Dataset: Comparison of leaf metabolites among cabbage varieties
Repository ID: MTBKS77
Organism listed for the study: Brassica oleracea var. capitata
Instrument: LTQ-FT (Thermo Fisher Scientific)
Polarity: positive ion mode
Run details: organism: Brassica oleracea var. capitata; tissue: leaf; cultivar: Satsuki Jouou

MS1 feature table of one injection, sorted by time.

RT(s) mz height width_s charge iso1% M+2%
2763 308.000 2.7e4 42 - - -
2763 327.271 2.4e4 22 - - -
2763 376.022 1.6e4 6 - - -
2763 740.523 1.4e4 15 - - -
2763 617.381 1.2e4 33 - - -
2763 756.539 7.7e3 15 - - -
2765 718.546 1.3e4 32 - - -
2765 811.904 1.2e4 30 - - -
2765 631.397 1.2e4 59 - - -
2765 237.187 8.2e3 9 - - -
2767 345.282 1.2e4 17 - - -
2767 1125.600 1.1e4 11 - - -
2767 1139.695 1.1e4 28 - - -
2767 540.593 1.0e4 103 - - -
2767 540.623 9.2e3 20 3 93 -
2767 381.030 6.8e3 15 - - -
2769 380.039 2.0e4 22 - - -
2769 726.345 1.2e4 17 - - -
2769 612.289 1.0e4 19 - - -
2769 727.329 9.4e3 139 - - -
2771 756.554 5.2e4 147 - - -
2771 382.029 3.2e4 21 - - -
2771 609.407 7.0e3 15 - - -
2773 1134.746 1.1e4 54 - - -
2774 726.377 1.4e4 20 - - -
2774 1102.617 1.3e4 39 - - -
2774 1065.637 1.1e4 41 - - -
2774 708.436 9.9e3 24 - - -
2774 554.155 6.9e3 11 - - -
2774 1125.724 6.9e3 28 - - -
2776 715.455 2.2e4 98 - - -
2776 555.174 2.2e4 39 - - -
2776 740.523 1.7e4 46 - - -
2776 345.282 1.3e4 13 - - -
2778 757.558 2.8e4 132 - - -
2778 556.173 2.1e4 150 - - -
2778 609.238 1.2e4 102 - - -
2778 338.341 1.1e4 13 - - -
2778 756.575 7.3e3 19 - - -
2780 381.035 4.4e4 64 - - -
2780 397.383 1.6e4 31 - - -
2780 376.021 1.4e4 33 - - -
2780 236.177 1.0e4 78 - - -
2782 1124.538 7.5e3 37 - - -
2782 381.040 6.8e3 13 - - -
2784 756.539 1.1e4 53 - - -
2784 758.561 8.9e3 29 - - -
2785 309.997 2.1e4 22 - - -
2785 555.183 9.4e3 11 - - -
2787 723.460 1.3e4 55 - - -
2789 482.324 1.5e4 11 - - -
2789 741.471 7.5e3 29 - - -
2789 389.112 7.1e3 35 - - -
2791 382.029 3.4e4 28 - - -
2791 1316.740 1.3e4 49 - - -
2791 897.627 1.2e4 16 - - -
2793 327.271 2.0e4 9 - - -
2793 818.914 1.6e4 55 - - -
2793 732.480 1.5e4 91 - - -
2795 379.034 1.6e4 82 - - -
2795 519.139 8.4e3 18 - - -
2795 540.956 7.4e3 17 - - -
2796 710.473 1.0e4 42 - - -
2796 540.929 7.5e3 39 - - -
2798 539.624 1.3e4 24 1 40 -
2800 1123.716 3.3e4 53 - - -
2800 311.994 8.1e3 13 - - -
2802 345.282 1.4e4 17 - - -
2802 810.938 1.0e4 29 - - -
2804 541.281 3.0e4 31 - - -
2804 497.111 9.5e3 11 - - -
2806 327.271 2.9e4 28 - - -
2806 253.086 1.4e4 26 - - -
2808 680.480 8.2e3 15 - - -
2809 1102.618 1.1e4 11 - - -
2813 309.997 2.4e4 24 - - -
2813 376.021 1.7e4 20 - - -
2813 378.019 1.6e4 22 - - -
2813 345.282 1.6e4 31 - - -
2813 325.321 9.7e3 17 - - -
2815 1084.691 1.0e4 31 - - -
2815 1118.793 1.0e4 38 - - -
2815 811.439 7.3e3 22 - - -
2815 710.505 6.9e3 15 - - -
2817 596.475 9.4e3 14 - - -
2817 898.630 8.4e3 18 - - -
2819 541.281 2.6e4 31 - - -
2819 1118.764 1.1e4 22 - - -
2820 266.232 2.8e4 37 - - -
2820 480.157 1.3e4 73 - - -
2820 1101.633 1.2e4 23 - - -
2820 1317.749 8.9e3 9 - - -
2820 810.454 8.5e3 33 - - -
2820 376.051 7.5e3 70 - - -
2822 382.029 3.2e4 25 - - -
2822 308.000 3.0e4 16 - - -
2822 609.237 8.4e3 20 - - -
2822 311.995 7.1e3 13 - - -
2824 835.535 1.1e4 43 - - -
2824 540.928 6.9e3 20 - - -
2826 701.438 1.3e4 47 - - -
2826 338.341 1.1e4 20 - - -
2826 381.030 8.8e3 55 - - -
2828 784.585 1.2e4 41 - - -
2831 897.628 1.3e4 42 - - -
2831 696.467 1.2e4 89 - - -
2831 724.508 1.1e4 38 - - -
2831 688.491 1.1e4 12 - - -
2831 1139.733 6.9e3 18 - - -
2833 671.464 2.6e4 45 - - -
2833 709.446 1.3e4 25 - - -
2833 382.038 1.0e4 21 - - -
2836 710.472 1.1e4 32 - - -
2836 1121.641 6.6e3 23 - - -
2838 1123.715 3.3e4 11 - - -
2838 555.175 2.6e4 141 - - -
2838 539.627 1.7e4 11 - - -
2838 198.185 9.0e3 20 - - -
2840 609.270 3.8e4 120 - - -
2840 664.491 3.8e4 116 - - -
2840 266.232 2.5e4 36 - - -
2840 628.170 1.1e4 11 - - -
2840 223.569 8.3e3 16 - - -
2842 712.492 1.2e4 25 - - -
2844 327.271 2.3e4 11 - - -
2844 810.938 1.1e4 61 - - -
2844 672.467 9.6e3 29 - - -
2844 1123.791 7.4e3 18 - - -
2847 541.281 2.6e4 18 - - -
2847 630.192 1.4e4 23 - - -
2847 1139.733 7.6e3 41 - - -
2849 382.029 2.8e4 30 - - -
2849 1124.721 2.8e4 72 - - -
2849 703.212 1.1e4 18 - - -
2849 708.435 7.9e3 36 - - -
2849 810.453 7.3e3 13 - - -
2851 724.463 7.8e3 11 - - -
2853 308.000 3.1e4 27 - - -
2853 376.021 1.6e4 20 - - -
2853 249.206 1.3e4 16 - - -
2853 716.457 8.7e3 32 - - -
2854 327.271 3.1e4 27 - - -
2854 609.239 1.1e4 29 - - -
2854 707.481 1.1e4 45 - - -
2856 309.997 2.6e4 43 - - -
2856 610.296 1.3e4 34 - - -
2856 714.474 8.8e3 30 - - -
2858 308.000 2.4e4 7 - - -
2858 723.459 1.1e4 18 - - -
2858 1118.791 8.1e3 25 - - -
2860 810.437 1.4e4 50 - - -
2860 641.270 1.1e4 23 - - -
2860 612.290 8.4e3 14 - - -
2862 524.371 1.8e4 18 - - -
2862 818.914 1.3e4 85 - - -
2862 377.046 1.1e4 16 - - -
2863 382.029 3.3e4 13 - - -
2863 309.997 2.4e4 23 - - -
2863 345.282 1.7e4 47 - - -
2863 1125.726 1.2e4 36 - - -
2863 519.138 1.2e4 29 - - -
2863 1139.693 1.2e4 9 - - -
2863 724.455 9.6e3 70 - - -
2865 897.627 1.4e4 18 - - -
2865 1121.640 1.0e4 14 - - -
2867 554.176 6.1e4 293 - - -
2867 760.594 1.5e4 16 - - -
2867 376.021 1.2e4 14 - - -
2869 308.000 4.3e4 18 - - -
2869 359.752 1.3e4 36 - - -
2869 738.506 1.2e4 18 - - -
2870 634.451 8.5e3 11 - - -
2872 269.813 1.4e4 18 - - -
2872 310.310 9.3e3 29 - - -
2872 1125.759 7.9e3 65 - - -
2874 716.553 2.4e4 11 - - -
2874 539.623 1.5e4 23 - - -
2874 1140.581 1.3e4 96 - - -
2874 540.595 1.1e4 23 - - -
2876 609.291 3.2e4 16 - - -
2876 235.165 1.8e4 14 - - -
2876 732.480 1.3e4 7 - - -
2876 725.475 1.1e4 34 - - -
2876 727.330 1.1e4 72 - - -
2878 714.507 5.0e4 99 - - -
2878 266.232 2.3e4 23 - - -
2878 376.021 1.8e4 16 - - -
2878 1316.745 1.2e4 24 - - -
2878 776.233 1.0e4 38 - - -
2880 382.029 3.0e4 13 - - -
2880 597.487 1.6e4 155 - - -
2880 377.047 1.1e4 14 - - -
2881 497.111 1.2e4 22 - - -
2881 726.343 1.2e4 24 - - -
2881 311.995 1.1e4 72 - - -
2881 811.905 1.0e4 13 - - -
2881 750.507 6.8e3 27 - - -
2883 710.449 1.3e4 11 - - -
2883 693.421 1.0e4 15 - - -
2883 810.456 7.6e3 36 - - -
2883 494.120 7.4e3 20 - - -
2885 715.510 2.2e4 87 - - -
2885 378.018 1.4e4 14 - - -
2885 555.183 6.7e3 29 - - -
2887 381.035 4.0e4 13 1 12 -
2887 556.173 2.1e4 33 - - -
2887 235.174 1.3e4 27 - - -
2887 811.455 6.6e3 22 - - -
2889 1101.615 1.4e4 109 - - -
2889 1495.736 1.4e4 58 - - -
2889 717.602 8.6e3 33 - - -
2890 665.494 1.6e4 9 - - -
2890 551.853 1.5e4 20 - - -
2890 1169.199 1.1e4 15 - - -
2892 716.535 5.1e4 51 1 41 -
2892 716.553 4.3e4 15 1 37 -
2892 1118.764 1.1e4 31 1 67 -
2892 739.553 1.0e4 7 - - -
2896 1324.842 2.1e4 44 - - -
2896 235.165 1.7e4 40 - - -
2898 382.029 3.2e4 20 - - -
2898 738.550 2.1e4 56 - - -
2898 496.118 8.8e3 33 - - -
2899 266.232 2.2e4 31 - - -
2899 1101.766 9.9e3 97 - - -
2899 1125.762 8.0e3 31 - - -
2899 1120.646 7.0e3 16 - - -
2901 469.354 2.7e4 31 - - -
2901 1325.846 1.7e4 36 1 54 -
2901 716.510 1.4e4 44 - - -
2901 732.481 1.1e4 22 - - -
2901 810.939 1.0e4 31 - - -
2901 1118.793 9.1e3 47 - - -
2903 376.022 2.2e4 31 - - -
2903 1101.633 1.3e4 20 - - -
2903 1425.043 1.2e4 15 - - -
2903 757.559 1.1e4 15 - - -
2903 381.042 8.7e3 18 - - -
2903 1139.732 6.8e3 15 - - -
2905 554.156 6.8e3 36 - - -
2907 609.269 2.3e4 49 - - -
2907 1432.128 1.5e4 20 1 82 -
2907 1083.603 8.3e3 11 - - -
2909 1123.716 4.8e4 70 - - -
2909 718.574 3.8e4 58 - - -
2909 327.271 2.8e4 61 - - -
2909 378.018 1.8e4 36 - - -
2909 1019.751 1.5e4 13 1 65 -
2910 382.029 3.1e4 39 - - -
2910 235.186 9.7e3 25 - - -
2910 430.370 7.8e3 15 - - -
2910 726.300 7.7e3 22 - - -
2910 724.508 6.6e3 29 - - -
2912 309.997 2.6e4 33 - - -
2912 1315.740 1.7e4 67 - - -
2912 378.048 1.1e4 71 - - -
2914 380.038 2.3e4 16 - - -
2914 716.597 1.9e4 51 - - -
2914 738.507 1.3e4 42 - - -
2914 696.468 9.3e3 36 - - -
2914 960.662 7.4e3 22 - - -
2916 1107.674 1.1e4 46 - - -
2916 707.481 7.0e3 42 - - -
2918 727.511 1.8e4 151 - - -
2918 1139.695 1.1e4 59 - - -
2918 540.594 9.1e3 48 - - -
2918 380.015 7.0e3 22 - - -
2918 1141.574 7.0e3 23 - - -
2921 266.232 2.5e4 14 - - -
2921 698.448 1.2e4 20 - - -
2921 235.174 1.1e4 7 - - -
2921 683.465 9.0e3 18 - - -
2925 345.282 1.7e4 45 - - -
2925 727.381 8.0e3 22 - - -
2927 308.000 3.4e4 14 - - -
2927 551.853 1.5e4 35 - - -
2927 671.464 1.2e4 38 - - -
2927 1101.633 1.2e4 21 - - -
2927 960.662 9.8e3 16 - - -
2930 463.131 1.4e4 26 - - -
2930 430.371 1.1e4 64 - - -
2930 897.628 1.1e4 52 - - -
2930 1127.690 1.1e4 38 - - -
2932 381.035 4.7e4 22 1 13 -
2932 541.281 2.3e4 79 - - -
2932 601.425 1.7e4 24 - - -
2932 818.413 1.7e4 59 - - -
2932 694.452 7.9e3 38 - - -
2934 1139.731 8.2e3 36 - - -
2936 377.047 1.3e4 26 - - -
2936 1066.641 1.1e4 31 - - -
2936 379.048 9.4e3 57 - - -
2937 740.522 1.1e4 9 - - -
2937 311.994 9.7e3 29 - - -
2937 669.449 8.0e3 33 - - -
2937 1120.660 6.8e3 16 - - -
2939 327.271 2.4e4 8 - - -
2939 1104.707 1.2e4 84 - - -
2939 249.206 1.1e4 41 - - -
2939 1102.637 9.1e3 26 - - -
2939 619.530 8.0e3 20 - - -
2941 726.507 4.5e4 226 - - -
2941 309.997 2.7e4 37 - - -
2941 597.487 1.6e4 39 - - -
2941 602.428 8.2e3 14 - - -
2941 237.187 8.0e3 15 - - -
2942 376.022 2.0e4 45 - - -
2942 609.238 1.2e4 90 - - -
2942 1125.761 7.4e3 17 - - -
2944 308.000 3.4e4 19 - - -
2944 1139.574 1.5e4 141 - - -
2944 850.253 9.8e3 13 - - -
2944 366.373 9.3e3 27 - - -
2946 266.232 2.3e4 20 - - -
2946 381.028 7.6e3 20 - - -
2946 707.481 7.0e3 13 - - -
2947 537.149 1.7e4 24 - - -
2947 1119.767 9.8e3 31 - - -
2949 1101.614 1.3e4 56 - - -
2949 697.480 1.1e4 33 - - -
2949 731.463 7.5e3 22 - - -
2951 497.111 1.2e4 61 - - -
2951 494.121 8.9e3 67 - - -
2952 1142.659 1.8e4 30 - - -
2952 1118.763 1.3e4 36 - - -
2952 539.621 1.3e4 13 - - -
2952 1127.691 8.5e3 7 - - -
2952 727.492 8.0e3 8 - - -
2954 378.019 1.8e4 12 - - -
2954 716.523 1.7e4 36 1 44 -
2956 469.354 2.9e4 81 - - -
2956 237.187 7.9e3 13 - - -
2957 308.000 3.3e4 15 - - -
2957 810.939 1.1e4 46 - - -
2957 1123.793 8.8e3 54 - - -
2957 1102.614 7.1e3 32 - - -
2959 235.165 2.0e4 52 - - -
2961 327.271 2.8e4 34 - - -
2961 380.026 1.5e4 15 - - -
2962 309.997 2.7e4 25 - - -
2962 609.269 1.9e4 19 - - -
2962 551.853 1.3e4 17 - - -
2962 539.605 1.1e4 19 - - -
2962 810.454 7.3e3 46 - - -
2964 381.035 4.4e4 22 1 13 -
2964 266.232 1.6e4 14 - - -
2964 235.186 9.5e3 24 - - -
2966 223.572 9.7e3 12 - - -
2966 496.118 6.8e3 29 - - -
2968 1123.717 4.8e4 22 - - -
2968 554.157 7.2e3 29 - - -
2969 1083.616 8.3e3 32 - - -
2969 727.336 7.8e3 21 - - -
2971 1121.734 1.5e4 47 - - -
2971 345.282 1.4e4 10 - - -
2971 1102.636 9.0e3 21 - - -
2973 732.480 1.1e4 60 - - -
2973 748.494 7.8e3 28 - - -
2975 1185.170 1.6e4 29 - - -
2975 598.490 9.1e3 17 - - -
2976 381.035 4.2e4 16 - - -
2976 586.432 1.5e4 31 - - -
2976 766.522 1.4e4 24 - - -
2976 769.449 1.2e4 36 - - -
2976 864.537 7.0e3 7 - - -
2978 587.458 4.5e4 31 - - -
2978 1219.780 2.9e4 75 1 44 -
2978 1495.008 2.1e4 26 1 68 -
2978 1124.530 1.8e4 31 - - -
2978 811.375 8.0e3 17 - - -
2978 727.396 6.9e3 21 - - -
2980 308.000 3.6e4 16 - - -
2980 1041.781 1.6e4 33 - - -
2981 585.429 3.7e4 28 - - -
2981 1183.666 3.2e4 40 - - -
2981 585.441 2.9e4 26 1 42 -
2981 865.587 2.5e4 24 - - -
2981 765.552 2.3e4 21 - - -
2981 585.472 2.1e4 28 1 38 -
2981 747.474 1.7e4 19 1 50 -
2981 1102.620 1.4e4 10 - - -
2981 748.470 1.1e4 26 - - -
2981 747.540 7.5e3 12 - - -
2983 1122.536 2.6e4 33 1 108 -
2983 778.547 2.4e4 21 - - -
2983 782.572 1.2e4 12 - - -
2983 1125.761 7.8e3 28 - - -
2985 626.478 3.7e4 31 - - -
2985 817.558 2.0e4 31 - - -
2985 378.018 1.2e4 10 - - -
2987 785.461 2.5e4 40 1 55 -
2987 1494.003 2.4e4 19 - - -
2987 824.545 2.0e4 40 - - -
2987 567.441 1.8e4 28 - - -
2987 1042.783 1.3e4 22 - - -
2987 336.326 1.2e4 22 - - -
2987 1125.536 1.2e4 22 1 68 -
2987 335.258 7.5e3 21 - - -
2987 382.038 6.8e3 14 - - -
2988 1218.776 3.3e4 97 - - -
